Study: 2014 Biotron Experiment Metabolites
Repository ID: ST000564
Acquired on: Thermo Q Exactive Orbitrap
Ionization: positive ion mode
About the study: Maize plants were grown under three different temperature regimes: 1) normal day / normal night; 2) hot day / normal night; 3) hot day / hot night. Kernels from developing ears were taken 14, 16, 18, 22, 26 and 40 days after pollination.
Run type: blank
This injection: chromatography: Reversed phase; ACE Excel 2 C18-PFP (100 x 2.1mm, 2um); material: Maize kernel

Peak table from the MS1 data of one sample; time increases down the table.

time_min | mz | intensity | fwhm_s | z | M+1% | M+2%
15.90 | 133.531 | 1.0e5 | 3 | - | - | -
15.90 | 165.992 | 9.6e4 | 2 | - | - | -
15.90 | 189.113 | 6.1e4 | 1 | - | - | -
15.90 | 130.098 | 1.5e6 | 2 | - | - | -
15.90 | 186.980 | 1.3e6 | 3 | - | - | -
15.90 | 139.988 | 1.2e6 | 3 | - | - | -
15.90 | 127.087 | 1.2e6 | 2 | - | - | -
15.90 | 74.061 | 1.2e6 | 7 | - | - | -
15.90 | 131.082 | 1.1e6 | 2 | - | - | -
15.90 | 145.955 | 1.0e6 | 3 | - | - | -
15.90 | 90.508 | 8.9e5 | 7 | - | - | -
15.90 | 140.996 | 8.5e5 | 3 | - | - | -
15.90 | 115.965 | 8.3e5 | 6 | - | - | -
15.90 | 89.071 | 8.0e5 | 2 | - | - | -
15.90 | 169.145 | 6.0e5 | 2 | - | - | -
15.90 | 154.968 | 5.4e5 | 3 | - | - | -
15.90 | 149.988 | 5.2e5 | 2 | - | - | -
15.90 | 138.980 | 4.2e5 | 6 | - | - | -
15.90 | 117.960 | 3.6e5 | 6 | - | - | -
15.90 | 161.970 | 3.6e5 | 6 | - | - | -
15.90 | 195.993 | 3.4e5 | 3 | - | - | -
15.90 | 140.951 | 3.4e5 | 3 | - | - | -
15.90 | 101.012 | 3.3e5 | 6 | - | - | -
15.90 | 91.505 | 3.3e5 | 7 | - | - | -
15.90 | 142.992 | 3.2e5 | 3 | - | - | -
15.90 | 126.973 | 3.1e5 | 2 | - | - | -
15.90 | 112.076 | 2.9e5 | 2 | - | - | -
15.90 | 133.097 | 2.8e5 | 2 | - | - | -
15.90 | 79.000 | 2.8e5 | 7 | - | - | -
15.90 | 143.081 | 2.7e5 | 7 | - | - | -
15.90 | 132.114 | 2.7e5 | 1 | - | - | -
15.90 | 167.999 | 2.4e5 | 2 | - | - | -
15.90 | 98.962 | 1.9e5 | 3 | - | - | -
15.90 | 140.975 | 1.8e5 | 4 | - | - | -
15.90 | 157.146 | 1.8e5 | 3 | - | - | -
15.90 | 116.972 | 1.7e5 | 3 | - | - | -
15.90 | 197.140 | 1.6e5 | 1 | - | - | -
15.90 | 120.524 | 1.5e5 | 1 | - | - | -
15.90 | 196.120 | 1.5e5 | 2 | - | - | -
15.90 | 117.139 | 1.4e5 | 3 | - | - | -
15.90 | 98.061 | 1.4e5 | 4 | - | - | -
15.90 | 99.970 | 1.4e5 | 3 | - | - | -
15.90 | 89.003 | 1.4e5 | 1 | - | - | -
15.90 | 163.965 | 1.3e5 | 3 | - | - | -
15.90 | 114.959 | 1.3e5 | 2 | - | - | -
15.90 | 174.125 | 1.3e5 | 1 | - | - | -
15.90 | 144.956 | 1.2e5 | 1 | - | - | -
15.90 | 172.145 | 1.2e5 | 1 | - | - | -
15.90 | 121.077 | 1.2e5 | 4 | - | - | -
15.90 | 157.097 | 1.0e5 | 3 | - | - | -
15.90 | 199.156 | 9.6e4 | 2 | - | - | -
15.90 | 100.958 | 9.5e4 | 3 | - | - | -
15.90 | 178.991 | 8.8e4 | 2 | - | - | -
15.90 | 104.084 | 8.2e4 | 2 | - | - | -
15.90 | 182.164 | 7.5e4 | 1 | - | - | -
15.90 | 181.003 | 6.9e4 | 1 | - | - | -
15.90 | 171.162 | 3.9e5 | 2 | - | - | -
15.90 | 156.991 | 1.5e5 | 7 | - | - | -
15.90 | 164.103 | 1.3e5 | 6 | - | - | -
15.90 | 103.123 | 1.2e5 | 3 | - | - | -
15.90 | 157.986 | 1.1e5 | 3 | - | - | -
15.90 | 195.160 | 9.7e4 | 1 | - | - | -
15.90 | 156.150 | 5.3e5 | 2 | - | - | -
15.90 | 86.085 | 3.4e5 | 4 | - | - | -
15.90 | 196.157 | 2.3e5 | 2 | - | - | -
15.90 | 117.980 | 9.2e4 | 2 | - | - | -
15.90 | 208.120 | 5.8e4 | 1 | - | - | -
15.91 | 173.989 | 1.3e5 | 2 | - | - | -
15.91 | 195.124 | 9.6e4 | 3 | - | - | -
15.91 | 182.129 | 7.8e4 | 2 | - | - | -
15.91 | 184.144 | 7.5e4 | 1 | - | - | -
15.91 | 159.969 | 9.5e5 | 7 | - | - | -
15.91 | 160.074 | 2.2e5 | 8 | - | - | -
15.91 | 114.092 | 5.1e5 | 1 | - | - | -
15.91 | 89.108 | 4.7e5 | 2 | - | - | -
15.91 | 131.118 | 3.0e5 | 2 | - | - | -
15.91 | 142.961 | 2.9e5 | 7 | - | - | -
15.91 | 102.092 | 2.9e5 | 2 | - | - | -
15.91 | 159.113 | 1.8e5 | 2 | - | - | -
15.91 | 96.082 | 1.6e5 | 2 | - | - | -
15.91 | 183.161 | 1.5e5 | 2 | - | - | -
15.91 | 111.969 | 1.2e5 | 7 | - | - | -
15.91 | 84.081 | 1.1e5 | 2 | - | - | -
15.91 | 180.150 | 7.3e4 | 1 | - | - | -
15.91 | 90.055 | 5.1e5 | 2 | - | - | -
15.91 | 92.071 | 1.9e5 | 2 | - | - | -
15.91 | 185.987 | 1.7e5 | 5 | - | - | -
15.91 | 108.023 | 1.4e5 | 3 | - | - | -
15.91 | 102.509 | 1.3e5 | 5 | - | - | -
15.91 | 120.015 | 6.0e4 | 1 | - | - | -
15.92 | 88.510 | 6.4e4 | 1 | - | - | -
15.92 | 125.091 | 4.6e5 | 9 | - | - | -
15.92 | 234.956 | 5.5e4 | 3 | - | - | -
15.92 | 136.083 | 8.3e5 | 1 | - | - | -
15.92 | 105.045 | 8.8e4 | 4 | - | - | -
15.92 | 437.233 | 8.0e4 | 1 | - | - | -
15.93 | 174.076 | 6.0e4 | 2 | - | - | -
15.93 | 100.015 | 5.5e5 | 7 | - | - | -
15.93 | 101.509 | 5.5e5 | 7 | - | - | -
15.93 | 224.989 | 1.9e5 | 1 | - | - | -
15.93 | 79.997 | 1.4e5 | 3 | - | - | -
15.93 | 117.078 | 6.9e4 | 1 | - | - | -
15.93 | 114.103 | 1.9e6 | 1 | - | - | -
15.93 | 130.098 | 1.6e6 | 1 | - | - | -
15.93 | 115.088 | 1.5e6 | 1 | 1 | 7 | -
15.93 | 131.082 | 1.3e6 | 1 | - | - | -
15.93 | 99.093 | 1.2e6 | 1 | - | - | -
15.93 | 72.082 | 1.2e6 | 1 | - | - | -
15.93 | 154.135 | 1.2e6 | 1 | - | - | -
15.93 | 127.087 | 1.2e6 | 1 | - | - | -
15.93 | 140.119 | 1.1e6 | 1 | - | - | -
15.93 | 154.099 | 1.1e6 | 1 | - | - | -
15.93 | 146.093 | 1.0e6 | 1 | - | - | -
15.93 | 115.124 | 9.3e5 | 1 | - | - | -
15.93 | 89.072 | 9.2e5 | 1 | - | - | -
15.93 | 182.963 | 8.1e5 | 1 | - | - | -
15.93 | 152.118 | 7.6e5 | 1 | - | - | -
15.93 | 101.108 | 6.8e5 | 1 | - | - | -
15.93 | 169.145 | 6.7e5 | 1 | - | - | -
15.93 | 150.103 | 6.7e5 | 1 | - | - | -
15.93 | 156.150 | 6.5e5 | 1 | - | - | -
15.93 | 154.968 | 6.3e5 | 1 | - | - | -
15.93 | 125.107 | 6.2e5 | 1 | - | - | -
15.93 | 114.092 | 5.9e5 | 1 | - | - | -
15.93 | 156.114 | 5.8e5 | 1 | - | - | -
15.93 | 86.061 | 5.6e5 | 7 | - | - | -
15.93 | 144.113 | 5.5e5 | 1 | - | - | -
15.93 | 171.162 | 5.4e5 | 1 | - | - | -
15.93 | 89.108 | 5.4e5 | 1 | - | - | -
15.93 | 142.134 | 5.3e5 | 1 | - | - | -
15.93 | 90.056 | 5.3e5 | 1 | - | - | -
15.93 | 169.110 | 5.1e5 | 1 | - | - | -
15.93 | 127.106 | 5.1e5 | 7 | - | - | -
15.93 | 100.088 | 4.8e5 | 1 | - | - | -
15.93 | 171.124 | 4.8e5 | 1 | - | - | -
15.93 | 157.108 | 4.8e5 | 1 | - | - | -
15.93 | 131.119 | 4.8e5 | 1 | - | - | -
15.93 | 139.123 | 4.8e5 | 1 | - | - | -
15.93 | 158.129 | 4.4e5 | 1 | - | - | -
15.93 | 127.124 | 4.4e5 | 1 | - | - | -
15.93 | 117.103 | 4.2e5 | 1 | - | - | -
15.93 | 194.140 | 4.1e5 | 1 | - | - | -
15.93 | 149.988 | 4.1e5 | 1 | - | - | -
15.93 | 116.119 | 4.0e5 | 1 | - | - | -
15.93 | 99.067 | 3.8e5 | 1 | - | - | -
15.93 | 179.129 | 3.8e5 | 1 | - | - | -
15.93 | 117.066 | 3.6e5 | 1 | - | - | -
15.93 | 133.098 | 3.6e5 | 1 | - | - | -
15.93 | 112.076 | 3.6e5 | 1 | - | - | -
15.93 | 195.993 | 3.5e5 | 1 | - | - | -
15.93 | 90.092 | 3.5e5 | 1 | - | - | -
15.93 | 119.015 | 3.5e5 | 1 | - | - | -
15.93 | 127.049 | 3.4e5 | 7 | - | - | -
15.93 | 102.092 | 3.4e5 | 1 | - | - | -
15.93 | 173.140 | 3.4e5 | 1 | - | - | -
15.93 | 168.113 | 3.4e5 | 1 | - | - | -
15.93 | 149.094 | 3.3e5 | 1 | - | - | -
15.93 | 70.066 | 3.3e5 | 7 | - | - | -
15.93 | 126.973 | 3.2e5 | 1 | - | - | -
15.93 | 86.097 | 3.1e5 | 1 | - | - | -
15.93 | 144.150 | 3.1e5 | 1 | - | - | -
15.93 | 196.157 | 3.1e5 | 1 | - | - | -
15.93 | 100.077 | 3.0e5 | 1 | - | - | -
15.93 | 116.072 | 3.0e5 | 1 | - | - | -
15.93 | 157.146 | 3.0e5 | 1 | - | - | -
15.93 | 181.145 | 3.0e5 | 1 | - | - | -
15.93 | 200.973 | 2.9e5 | 1 | - | - | -
15.93 | 141.102 | 2.9e5 | 1 | - | - | -
15.93 | 140.951 | 2.9e5 | 1 | - | - | -
15.93 | 127.098 | 2.9e5 | 1 | - | - | -
15.93 | 116.107 | 2.9e5 | 1 | - | - | -
15.93 | 96.516 | 2.6e5 | 1 | - | - | -
15.93 | 132.114 | 2.6e5 | 1 | - | - | -
15.93 | 145.098 | 2.6e5 | 1 | - | - | -
15.93 | 104.072 | 2.6e5 | 1 | - | - | -
15.93 | 141.138 | 2.5e5 | 1 | - | - | -
15.93 | 143.119 | 2.4e5 | 1 | - | - | -
15.93 | 169.095 | 2.4e5 | 1 | - | - | -
15.93 | 170.129 | 2.3e5 | 1 | - | - | -
15.93 | 141.113 | 2.3e5 | 1 | - | - | -
15.93 | 172.109 | 2.3e5 | 1 | - | - | -
15.93 | 158.165 | 2.1e5 | 1 | - | - | -
15.93 | 181.108 | 2.0e5 | 3 | - | - | -
15.93 | 139.087 | 2.0e5 | 1 | - | - | -
15.93 | 183.161 | 2.0e5 | 1 | - | - | -
15.93 | 159.113 | 1.9e5 | 1 | - | - | -
15.93 | 137.107 | 1.9e5 | 1 | - | - | -
15.93 | 117.139 | 1.9e5 | 1 | - | - | -
15.93 | 119.082 | 1.8e5 | 3 | - | - | -
15.93 | 98.097 | 1.7e5 | 1 | - | - | -
15.93 | 103.123 | 1.7e5 | 1 | - | - | -
15.93 | 188.980 | 1.7e5 | 6 | - | - | -
15.93 | 147.953 | 1.6e5 | 1 | - | - | -
15.93 | 168.149 | 1.6e5 | 1 | - | - | -
15.93 | 130.523 | 1.5e5 | 1 | - | - | -
15.93 | 164.118 | 1.5e5 | 1 | - | - | -
15.93 | 166.134 | 1.5e5 | 1 | - | - | -
15.93 | 100.113 | 1.5e5 | 1 | - | - | -
15.93 | 172.145 | 1.4e5 | 1 | - | - | -
15.93 | 189.017 | 1.4e5 | 1 | - | - | -
15.93 | 108.023 | 1.4e5 | 1 | - | - | -
15.93 | 185.141 | 1.3e5 | 1 | - | - | -
15.93 | 84.081 | 1.3e5 | 1 | - | - | -
15.93 | 174.125 | 1.3e5 | 1 | - | - | -
15.93 | 197.177 | 1.3e5 | 1 | - | - | -
15.93 | 143.093 | 1.3e5 | 1 | - | - | -
15.93 | 164.093 | 1.2e5 | 1 | - | - | -
15.93 | 208.157 | 1.2e5 | 1 | - | - | -
15.93 | 156.088 | 1.2e5 | 1 | - | - | -
15.93 | 102.056 | 1.2e5 | 1 | - | - | -
15.93 | 160.956 | 1.2e5 | 1 | - | - | -
15.93 | 195.124 | 1.2e5 | 1 | - | - | -
15.93 | 187.984 | 1.2e5 | 1 | - | - | -
15.93 | 157.097 | 1.2e5 | 1 | - | - | -
15.93 | 99.970 | 1.2e5 | 3 | - | - | -
15.93 | 198.074 | 1.1e5 | 1 | - | - | -
15.93 | 157.986 | 1.1e5 | 1 | - | - | -
15.93 | 191.130 | 1.0e5 | 1 | - | - | -
15.93 | 187.001 | 1.0e5 | 3 | - | - | -
15.93 | 158.986 | 9.7e4 | 2 | - | - | -
15.93 | 208.120 | 9.5e4 | 1 | - | - | -
15.93 | 193.110 | 8.9e4 | 1 | - | - | -
15.93 | 131.534 | 8.7e4 | 1 | - | - | -
15.93 | 139.050 | 8.5e4 | 1 | - | - | -
15.93 | 210.137 | 8.3e4 | 1 | - | - | -
15.93 | 145.109 | 8.1e4 | 1 | - | - | -
15.93 | 143.155 | 8.0e4 | 1 | - | - | -
15.93 | 125.973 | 8.0e4 | 1 | - | - | -
15.93 | 164.069 | 7.4e4 | 1 | - | - | -
15.93 | 148.075 | 6.9e4 | 2 | - | - | -
15.93 | 104.084 | 6.6e4 | 1 | - | - | -
15.93 | 112.040 | 5.6e4 | 1 | - | - | -
15.94 | 139.964 | 4.4e5 | 7 | - | - | -
15.94 | 199.987 | 2.6e5 | 3 | - | - | -
15.94 | 186.956 | 2.2e5 | 2 | - | - | -
15.94 | 96.082 | 2.0e5 | 1 | - | - | -
15.94 | 196.120 | 1.6e5 | 1 | - | - | -
15.94 | 94.066 | 1.4e5 | 3 | - | - | -
15.94 | 165.983 | 1.3e5 | 3 | - | - | -
15.94 | 167.081 | 9.5e4 | 1 | - | - | -
15.94 | 236.939 | 7.5e4 | 2 | - | - | -
15.94 | 149.956 | 9.1e4 | 1 | - | - | -
15.94 | 108.518 | 8.5e5 | 2 | - | - | -
15.94 | 109.516 | 3.2e5 | 2 | - | - | -
15.95 | 780.543 | 1.2e5 | 5 | - | - | -
15.95 | 122.965 | 6.0e4 | 2 | - | - | -
15.95 | 119.026 | 2.1e5 | 2 | - | - | -
15.95 | 241.882 | 1.9e5 | 5 | - | - | -
15.95 | 188.093 | 1.4e5 | 4 | - | - | -
15.95 | 741.528 | 6.7e4 | 1 | - | - | -
15.95 | 101.035 | 4.0e5 | 7 | - | - | -
15.95 | 76.040 | 2.8e5 | 2 | - | - | -
15.95 | 119.046 | 1.1e5 | 2 | - | - | -
15.95 | 133.531 | 1.1e5 | 1 | - | - | -
15.95 | 179.985 | 7.9e4 | 4 | - | - | -
15.95 | 419.250 | 7.1e4 | 1 | - | - | -
15.96 | 146.092 | 7.8e5 | 1 | - | - | -
15.96 | 182.963 | 5.8e5 | 1 | - | - | -
15.96 | 157.146 | 2.5e5 | 1 | - | - | -
15.96 | 181.145 | 2.4e5 | 1 | - | - | -
15.96 | 224.988 | 1.4e5 | 1 | - | - | -
15.96 | 158.165 | 1.3e5 | 1 | - | - | -
15.96 | 92.071 | 1.1e5 | 1 | - | - | -
15.96 | 185.105 | 9.5e4 | 1 | - | - | -
15.96 | 178.990 | 9.5e4 | 1 | - | - | -
15.96 | 182.129 | 9.4e4 | 1 | - | - | -
15.96 | 197.177 | 7.0e4 | 1 | - | - | -
15.96 | 185.079 | 7.0e4 | 1 | - | - | -
15.96 | 114.103 | 1.5e6 | 1 | 1 | 6 | 13
15.96 | 127.087 | 9.6e5 | 1 | - | - | -
15.96 | 154.135 | 9.5e5 | 1 | - | - | -
15.96 | 131.082 | 9.1e5 | 1 | - | - | -
15.96 | 154.098 | 8.9e5 | 1 | - | - | -
15.96 | 167.129 | 7.0e5 | 3 | - | - | -
15.96 | 89.072 | 6.8e5 | 1 | - | - | -
15.96 | 169.145 | 6.0e5 | 1 | - | - | -
15.96 | 136.087 | 5.9e5 | 2 | - | - | -
15.96 | 115.124 | 5.9e5 | 1 | - | - | -
15.96 | 155.094 | 5.7e5 | 1 | - | - | -
15.96 | 144.113 | 5.0e5 | 1 | - | - | -
15.96 | 156.150 | 5.0e5 | 1 | - | - | -
15.96 | 171.163 | 4.9e5 | 1 | - | - | -
15.96 | 157.108 | 4.8e5 | 1 | - | - | -
15.96 | 139.123 | 4.6e5 | 1 | - | - | -
15.96 | 171.124 | 4.6e5 | 1 | - | - | -
15.96 | 156.114 | 4.5e5 | 1 | - | - | -
15.96 | 114.092 | 3.8e5 | 1 | - | - | -
15.96 | 149.988 | 3.7e5 | 1 | - | - | -
15.96 | 117.103 | 3.7e5 | 1 | - | - | -
15.96 | 170.080 | 3.5e5 | 1 | - | - | -
15.96 | 90.055 | 3.5e5 | 1 | - | - | -
15.96 | 158.129 | 3.4e5 | 1 | - | - | -
15.96 | 127.123 | 3.3e5 | 1 | - | - | -
15.96 | 116.119 | 2.9e5 | 1 | - | - | -
15.96 | 195.994 | 2.8e5 | 1 | - | - | -
15.96 | 168.113 | 2.8e5 | 1 | - | - | -
15.96 | 126.973 | 2.7e5 | 1 | - | - | -
15.96 | 141.102 | 2.6e5 | 1 | - | - | -
15.96 | 140.951 | 2.5e5 | 1 | - | - | -
15.96 | 131.118 | 2.5e5 | 1 | - | - | -
15.96 | 112.076 | 2.4e5 | 1 | - | - | -
15.96 | 133.097 | 2.4e5 | 1 | - | - | -
15.96 | 116.072 | 2.4e5 | 1 | - | - | -
15.96 | 154.118 | 2.4e5 | 3 | - | - | -
15.96 | 183.125 | 2.4e5 | 1 | - | - | -
15.96 | 173.139 | 2.4e5 | 1 | - | - | -
15.96 | 141.138 | 2.3e5 | 1 | - | - | -
15.96 | 144.150 | 2.3e5 | 1 | - | - | -
15.96 | 145.098 | 2.2e5 | 1 | - | - | -
15.96 | 156.133 | 2.2e5 | 1 | - | - | -
15.96 | 173.988 | 2.2e5 | 1 | - | - | -
15.96 | 102.092 | 2.1e5 | 1 | - | - | -
15.96 | 167.999 | 2.0e5 | 1 | - | - | -
15.96 | 100.077 | 2.0e5 | 1 | - | - | -
15.96 | 119.014 | 1.9e5 | 1 | - | - | -
15.96 | 169.095 | 1.9e5 | 1 | - | - | -
15.96 | 108.962 | 1.8e5 | 1 | - | - | -
15.96 | 166.097 | 1.6e5 | 2 | - | - | -
15.96 | 185.139 | 1.6e5 | 1 | - | - | -
15.96 | 195.124 | 1.4e5 | 1 | - | - | -
15.96 | 139.086 | 1.4e5 | 1 | - | - | -
15.96 | 71.061 | 1.3e5 | 1 | - | - | -
15.96 | 157.134 | 1.3e5 | 1 | - | - | -
15.96 | 156.966 | 1.2e5 | 1 | - | - | -
15.96 | 194.104 | 1.2e5 | 2 | - | - | -
15.96 | 166.135 | 1.2e5 | 1 | - | - | -
15.96 | 108.023 | 1.2e5 | 1 | - | - | -
15.96 | 189.017 | 1.1e5 | 2 | - | - | -
15.96 | 208.157 | 1.1e5 | 1 | - | - | -
15.96 | 210.136 | 1.1e5 | 2 | - | - | -
15.96 | 176.973 | 1.1e5 | 1 | - | - | -
15.96 | 210.171 | 9.0e4 | 1 | - | - | -
15.96 | 217.120 | 8.0e4 | 2 | - | - | -
15.96 | 180.150 | 7.8e4 | 1 | - | - | -
15.96 | 219.135 | 7.7e4 | 2 | - | - | -
15.96 | 157.097 | 7.6e4 | 2 | - | - | -
15.96 | 173.104 | 7.5e4 | 1 | - | - | -
15.96 | 158.962 | 1.6e6 | 3 | - | - | -
15.96 | 72.082 | 9.2e5 | 1 | - | - | -
15.96 | 152.118 | 7.2e5 | 1 | - | - | -
15.96 | 130.966 | 4.0e5 | 3 | - | - | -
15.96 | 89.108 | 3.5e5 | 1 | - | - | -
15.96 | 132.114 | 2.5e5 | 1 | - | - | -
15.96 | 155.985 | 2.2e5 | 5 | - | - | -
15.96 | 195.075 | 2.0e5 | 1 | - | - | -
15.96 | 137.107 | 1.8e5 | 1 | - | - | -
15.96 | 196.058 | 1.7e5 | 1 | - | - | -
15.96 | 195.160 | 1.3e5 | 1 | - | - | -
15.96 | 120.524 | 1.2e5 | 1 | - | - | -
15.96 | 168.150 | 1.1e5 | 1 | - | - | -
15.96 | 191.130 | 9.7e4 | 1 | - | - | -
15.96 | 103.123 | 9.3e4 | 2 | - | - | -
15.96 | 72.938 | 9.1e4 | 3 | - | - | -
15.96 | 164.119 | 8.9e4 | 1 | - | - | -
15.96 | 137.988 | 8.0e4 | 2 | - | - | -
15.96 | 96.961 | 7.3e4 | 1 | - | - | -
15.96 | 192.994 | 7.2e4 | 3 | - | - | -
15.96 | 197.043 | 7.1e4 | 1 | - | - | -
15.96 | 132.077 | 6.7e4 | 1 | - | - | -
15.96 | 100.095 | 6.6e4 | 1 | - | - | -
15.96 | 94.066 | 1.6e5 | 2 | - | - | -
15.96 | 96.082 | 1.4e5 | 2 | - | - | -
15.96 | 163.061 | 9.3e4 | 2 | - | - | -
15.97 | 102.075 | 1.7e5 | 4 | - | - | -
15.97 | 111.076 | 3.0e5 | 1 | - | - | -
15.97 | 119.523 | 1.6e5 | 2 | - | - | -
15.97 | 204.126 | 1.1e5 | 5 | - | - | -
15.97 | 123.526 | 7.6e4 | 2 | - | - | -
15.97 | 107.518 | 7.4e4 | 2 | - | - | -
15.97 | 185.000 | 5.6e4 | 1 | - | - | -
15.97 | 144.039 | 7.2e4 | 1 | - | - | -
15.97 | 116.054 | 6.7e4 | 3 | - | - | -
15.97 | 98.985 | 3.9e5 | 7 | - | - | -
15.97 | 308.087 | 8.4e4 | 1 | - | - | -
15.97 | 145.123 | 8.4e4 | 1 | - | - | -
15.97 | 452.238 | 5.8e4 | 1 | - | - | -
15.98 | 128.073 | 7.1e4 | 1 | - | - | -
15.98 | 410.229 | 6.1e4 | 1 | - | - | -
15.98 | 193.929 | 2.0e5 | 2 | - | - | -
15.98 | 163.991 | 1.7e5 | 7 | - | - | -
15.98 | 282.913 | 1.1e5 | 4 | - | - | -
15.98 | 436.229 | 6.0e5 | 3 | 1 | 16 | -
15.98 | 146.092 | 4.5e5 | 0 | - | - | -
15.98 | 200.994 | 2.1e5 | 7 | - | - | -
15.98 | 327.327 | 6.9e4 | 1 | - | - | -
15.98 | 151.087 | 5.6e4 | 0 | - | - | -
15.98 | 125.060 | 5.5e4 | 3 | - | - | -
15.98 | 74.072 | 5.4e4 | 1 | - | - | -
15.98 | 212.118 | 4.5e5 | 1 | - | - | -
15.98 | 127.039 | 3.9e5 | 1 | - | - | -
15.98 | 140.070 | 1.7e5 | 1 | - | - | -
15.98 | 197.103 | 9.3e4 | 2 | - | - | -
15.98 | 143.034 | 7.7e4 | 1 | - | - | -
15.99 | 153.089 | 1.1e6 | 1 | - | - | -
15.99 | 189.112 | 1.1e5 | 1 | - | - | -
15.99 | 220.120 | 9.5e4 | 1 | - | - | -
15.99 | 98.048 | 1.7e6 | 1 | - | - | -
15.99 | 111.080 | 5.8e5 | 2 | - | - | -
15.99 | 96.069 | 3.4e5 | 1 | - | - | -
15.99 | 160.075 | 1.7e5 | 1 | - | - | -
